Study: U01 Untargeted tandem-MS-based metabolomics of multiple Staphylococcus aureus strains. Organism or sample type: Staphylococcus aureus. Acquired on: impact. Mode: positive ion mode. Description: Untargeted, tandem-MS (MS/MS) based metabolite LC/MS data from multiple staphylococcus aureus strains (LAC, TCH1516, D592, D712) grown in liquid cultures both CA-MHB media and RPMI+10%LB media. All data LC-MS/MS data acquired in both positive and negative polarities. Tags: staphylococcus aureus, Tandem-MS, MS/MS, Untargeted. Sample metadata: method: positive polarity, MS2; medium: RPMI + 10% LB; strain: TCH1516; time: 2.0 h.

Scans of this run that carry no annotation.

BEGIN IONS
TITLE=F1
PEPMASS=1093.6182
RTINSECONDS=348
928.5030 10
927.4991 30
926.4994 42
638.3530 8
584.3262 9
583.3224 24
472.2394 9
345.1826 16
344.1820 100
227.1026 20
END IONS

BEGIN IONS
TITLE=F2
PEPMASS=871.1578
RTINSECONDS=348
653.3607 29
584.3309 21
583.3242 55
455.2641 20
453.2467 28
345.1846 20
344.1806 100
342.1811 16
340.1621 18
227.1020 41
END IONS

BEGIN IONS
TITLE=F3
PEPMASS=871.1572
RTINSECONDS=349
653.3599 28
583.3231 46
455.2646 19
453.2469 25
345.1854 18
344.1817 100
342.1799 16
340.1624 23
227.1025 36
199.1083 14
END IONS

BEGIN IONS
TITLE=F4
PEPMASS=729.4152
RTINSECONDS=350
638.3461 46
584.3247 34
583.3209 73
455.2614 46
344.1802 96
342.1819 43
228.1346 35
227.1019 70
200.1381 100
199.1070 64
END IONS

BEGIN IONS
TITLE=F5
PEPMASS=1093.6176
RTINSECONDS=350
927.5021 22
926.4980 42
638.3519 8
584.3218 7
583.3230 22
472.2359 8
345.1846 19
344.1823 100
229.1179 10
227.1030 24
END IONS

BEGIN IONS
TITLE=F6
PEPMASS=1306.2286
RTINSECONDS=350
928.5142 20
927.5020 59
926.5002 98
654.3613 17
653.3621 46
583.3237 34
472.2401 19
345.1831 30
344.1819 100
227.1024 18
END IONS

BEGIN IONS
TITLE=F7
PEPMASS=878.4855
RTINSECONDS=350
653.3644 33
638.3451 16
583.3243 46
455.2635 18
453.2473 18
345.1847 21
344.1810 100
340.1587 32
227.1044 27
199.1062 26
END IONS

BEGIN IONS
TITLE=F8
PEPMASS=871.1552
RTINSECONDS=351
653.3646 31
584.3304 19
583.3254 49
455.2683 19
453.2471 20
345.1859 19
344.1816 100
342.1801 20
340.1593 23
227.1028 38
END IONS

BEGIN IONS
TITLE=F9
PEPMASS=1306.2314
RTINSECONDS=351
928.4962 15
927.4991 57
926.4956 96
654.3618 16
653.3608 43
584.3248 18
583.3257 44
345.1840 19
344.1819 100
227.1025 30
END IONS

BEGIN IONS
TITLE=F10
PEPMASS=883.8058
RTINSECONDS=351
817.4279 36
817.0992 25
540.2731 27
453.2469 35
345.1839 27
344.1824 100
340.1559 60
227.1014 52
226.1195 49
173.1289 32
END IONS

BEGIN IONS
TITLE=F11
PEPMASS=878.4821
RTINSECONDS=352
653.3647 19
584.3184 17
583.3165 22
537.2995 16
453.2468 29
425.2539 18
345.1822 19
344.1815 100
340.1633 17
227.1026 38
END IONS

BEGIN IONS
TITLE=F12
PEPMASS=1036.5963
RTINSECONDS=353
927.4897 13
926.4978 26
751.4285 10
583.3209 27
472.2870 13
455.2592 10
345.1849 19
344.1818 100
342.1879 11
227.1009 30
END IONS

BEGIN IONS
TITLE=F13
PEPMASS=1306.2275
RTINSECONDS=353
927.4941 57
926.5007 98
654.3570 23
653.3547 47
635.3511 16
584.3285 23
583.3299 42
472.2426 17
345.1823 24
344.1805 100
END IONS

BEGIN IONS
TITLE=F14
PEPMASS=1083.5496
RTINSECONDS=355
1083.5531 100
1065.5520 6
1055.5443 8
839.4235 8
720.3458 7
644.0208 6
609.3462 8
584.3409 6
345.1807 7
337.2208 7
END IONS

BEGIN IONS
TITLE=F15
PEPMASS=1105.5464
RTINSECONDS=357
1105.5386 100
1103.5625 8
998.1257 9
991.0723 10
990.5441 9
926.5059 14
612.8896 7
583.3468 6
344.1855 16
229.1120 10
END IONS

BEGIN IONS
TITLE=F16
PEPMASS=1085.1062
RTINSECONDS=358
1083.5488 100
927.5131 22
926.4910 23
638.3438 25
584.3251 24
583.3264 19
365.2192 29
345.1788 21
344.1823 69
227.1004 22
END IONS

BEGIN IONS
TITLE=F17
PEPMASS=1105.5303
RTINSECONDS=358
1105.5288 100
991.0616 5
956.4209 4
955.4651 3
867.3948 4
584.3237 4
345.1794 6
344.1766 15
342.1803 3
160.0359 4
END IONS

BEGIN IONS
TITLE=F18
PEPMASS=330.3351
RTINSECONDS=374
330.3387 100
313.3177 8
299.0651 18
295.2216 11
289.2211 8
225.0420 45
223.0670 11
149.0573 9
130.0637 8
88.0721 10
END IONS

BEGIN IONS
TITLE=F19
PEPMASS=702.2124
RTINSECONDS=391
429.0910 21
371.1020 25
359.0308 34
356.0706 27
355.0699 100
341.0171 21
299.0625 46
285.0103 32
266.9973 19
223.0643 52
END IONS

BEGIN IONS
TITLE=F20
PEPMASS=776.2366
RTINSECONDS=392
429.0898 22
371.1021 28
359.0275 38
357.0658 19
356.0713 35
355.0692 100
341.0190 17
299.0599 50
281.0508 19
223.0626 31
END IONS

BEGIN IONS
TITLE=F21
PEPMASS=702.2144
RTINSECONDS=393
429.0874 21
371.0992 20
359.0278 33
356.0714 36
355.0699 100
341.0189 23
299.0619 41
285.0081 26
225.0430 25
223.0634 45
END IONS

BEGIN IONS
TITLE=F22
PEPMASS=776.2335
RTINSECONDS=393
429.0898 24
371.1017 32
359.0279 31
357.0675 16
356.0705 27
355.0697 100
299.0614 48
281.0518 17
225.0419 19
223.0629 32
END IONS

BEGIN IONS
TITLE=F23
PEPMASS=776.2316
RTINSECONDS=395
429.0896 22
371.1020 30
359.0307 31
357.0649 21
356.0715 33
355.0696 100
341.0178 17
299.0603 40
281.0476 16
223.0639 25
END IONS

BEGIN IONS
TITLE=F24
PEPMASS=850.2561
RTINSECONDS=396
429.0956 25
371.1016 28
359.0311 26
357.0692 15
356.0724 34
355.0710 100
341.0174 16
299.0587 25
285.0099 15
223.0628 15
END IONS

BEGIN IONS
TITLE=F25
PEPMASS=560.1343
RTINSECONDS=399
560.1334 100
358.0705 31
356.0721 40
301.0562 17
287.0294 24
263.1495 19
227.0383 38
226.0426 38
225.0628 34
159.1187 18
END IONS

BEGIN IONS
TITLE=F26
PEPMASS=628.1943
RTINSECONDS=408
371.1010 18
359.0298 16
357.0680 18
356.0718 26
355.0696 100
299.0620 58
285.0088 34
281.0509 17
225.0431 20
223.0637 45
END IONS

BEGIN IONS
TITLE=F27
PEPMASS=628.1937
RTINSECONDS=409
359.0279 25
357.0697 21
356.0691 32
355.0690 100
299.0596 44
285.0088 44
281.0510 24
266.9989 22
225.0433 38
223.0623 55
END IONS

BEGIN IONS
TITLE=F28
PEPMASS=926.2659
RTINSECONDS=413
430.0886 35
429.0924 40
371.0964 38
359.0275 27
357.0667 31
356.0688 47
355.0683 100
341.0203 27
299.0621 41
223.0635 29
END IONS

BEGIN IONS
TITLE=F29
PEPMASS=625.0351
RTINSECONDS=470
623.0312 36
622.0287 100
558.0179 4
541.0103 3
540.0040 13
477.9917 4
393.9721 4
END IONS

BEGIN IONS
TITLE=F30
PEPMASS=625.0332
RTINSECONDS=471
623.0317 33
622.0294 100
558.0171 5
540.0074 13
477.9880 5
393.9713 3
END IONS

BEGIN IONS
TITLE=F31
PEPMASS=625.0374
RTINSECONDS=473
623.0331 33
622.0294 100
558.0178 5
541.0089 3
540.0062 13
477.9891 4
475.9947 4
END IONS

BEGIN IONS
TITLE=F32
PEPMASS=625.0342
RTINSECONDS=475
623.0319 34
622.0286 100
558.0138 4
541.0095 4
540.0066 12
477.9894 5
475.9927 3
455.9869 3
393.9684 4
END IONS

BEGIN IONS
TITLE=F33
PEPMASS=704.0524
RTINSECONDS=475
665.9843 6
645.0105 13
644.0145 100
548.7358 6
491.9888 7
462.8456 6
439.8912 5
418.8919 5
375.0143 6
185.0387 9
END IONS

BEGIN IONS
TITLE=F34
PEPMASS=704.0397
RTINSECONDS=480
645.8732 4
645.0148 14
644.0111 100
602.0302 11
424.8527 5
306.7537 6
END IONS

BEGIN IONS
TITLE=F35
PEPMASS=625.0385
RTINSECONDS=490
623.0324 38
622.0293 100
558.0172 4
540.0071 13
477.9901 5
393.9708 3
END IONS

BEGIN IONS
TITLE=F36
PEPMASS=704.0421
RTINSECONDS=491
645.0036 14
644.0091 100
622.0312 3
440.8708 3
425.0003 4
415.8940 3
398.9518 4
374.9012 3
END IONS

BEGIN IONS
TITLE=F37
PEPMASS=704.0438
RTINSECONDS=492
646.0120 5
645.0093 10
644.0149 100
643.9534 5
602.0142 12
541.0637 5
496.9055 5
432.8965 6
334.9778 4
313.9308 5
END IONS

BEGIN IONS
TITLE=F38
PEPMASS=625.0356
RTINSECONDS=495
623.0326 35
622.0286 100
558.0174 5
541.0082 4
540.0057 14
477.9889 6
475.9953 4
393.9729 4
END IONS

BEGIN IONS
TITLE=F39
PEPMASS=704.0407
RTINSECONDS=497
646.0269 9
645.0006 9
644.0078 100
602.0117 11
515.9320 5
368.9394 6
347.0328 6
324.1790 5
177.0661 5
END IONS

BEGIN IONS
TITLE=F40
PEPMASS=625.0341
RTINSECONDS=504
623.0309 31
622.0278 100
558.0170 4
541.0090 4
540.0049 12
477.9908 4
393.9716 3
END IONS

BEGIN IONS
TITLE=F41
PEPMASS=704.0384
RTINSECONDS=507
645.0065 14
644.0081 100
610.7491 5
602.0208 9
519.1968 5
446.0013 4
416.9102 4
406.9487 5
385.9794 4
185.0411 5
END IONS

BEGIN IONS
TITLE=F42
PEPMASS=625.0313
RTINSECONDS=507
623.0312 31
622.0294 100
558.0159 4
541.0093 4
540.0064 13
477.9893 5
393.9709 3
END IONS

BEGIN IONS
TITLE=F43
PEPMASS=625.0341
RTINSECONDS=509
623.0339 33
622.0295 100
558.0183 4
541.0104 3
540.0073 11
477.9902 5
393.9706 3
END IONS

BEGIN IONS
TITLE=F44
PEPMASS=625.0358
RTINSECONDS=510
623.0317 33
622.0281 100
558.0153 4
541.0090 4
540.0042 12
477.9896 6
455.9859 3
393.9695 3
END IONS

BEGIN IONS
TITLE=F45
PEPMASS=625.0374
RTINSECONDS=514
623.0320 34
622.0290 100
558.0195 4
541.0112 4
540.0073 13
477.9912 5
END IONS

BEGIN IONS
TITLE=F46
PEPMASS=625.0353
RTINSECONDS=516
623.0331 35
622.0302 100
558.0162 4
541.0114 4
540.0060 12
477.9901 5
393.9727 3
END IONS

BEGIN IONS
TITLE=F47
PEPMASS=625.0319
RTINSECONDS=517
623.0314 30
622.0280 100
558.0187 4
541.0121 3
540.0051 12
477.9889 5
END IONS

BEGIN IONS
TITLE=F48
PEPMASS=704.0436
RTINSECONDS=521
678.7199 5
645.0286 11
644.0146 100
610.9366 5
501.7275 6
385.9332 5
316.9057 5
99.9783 6
END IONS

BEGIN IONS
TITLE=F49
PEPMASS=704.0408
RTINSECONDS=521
645.0089 19
644.0078 100
602.0158 10
540.9465 5
481.8746 5
469.8542 6
434.8544 5
322.9116 6
164.9179 5
84.9571 6
END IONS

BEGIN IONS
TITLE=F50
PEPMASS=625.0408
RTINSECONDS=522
623.0306 35
622.0285 100
558.0143 5
540.0040 12
477.9915 5
475.9937 4
393.9708 3
END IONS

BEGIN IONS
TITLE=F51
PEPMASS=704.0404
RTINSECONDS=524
645.0163 12
644.0159 100
643.9185 7
622.0389 6
602.0243 14
547.8879 5
468.9194 5
413.0139 7
327.8654 6
209.0227 9
END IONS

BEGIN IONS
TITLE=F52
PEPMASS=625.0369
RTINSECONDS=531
623.0320 34
622.0286 100
558.0155 4
541.0107 3
540.0063 11
477.9875 5
475.9921 4
393.9700 4
END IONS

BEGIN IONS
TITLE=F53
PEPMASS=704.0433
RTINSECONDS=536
645.0073 12
644.0099 100
602.0283 6
488.8753 4
454.8417 4
434.8469 4
388.7446 4
302.0548 4
END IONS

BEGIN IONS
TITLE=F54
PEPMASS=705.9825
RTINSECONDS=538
705.9805 11
686.0130 4
645.0081 17
644.0089 100
622.0231 9
602.0137 5
580.0416 4
453.0050 5
273.8871 4
84.9569 8
END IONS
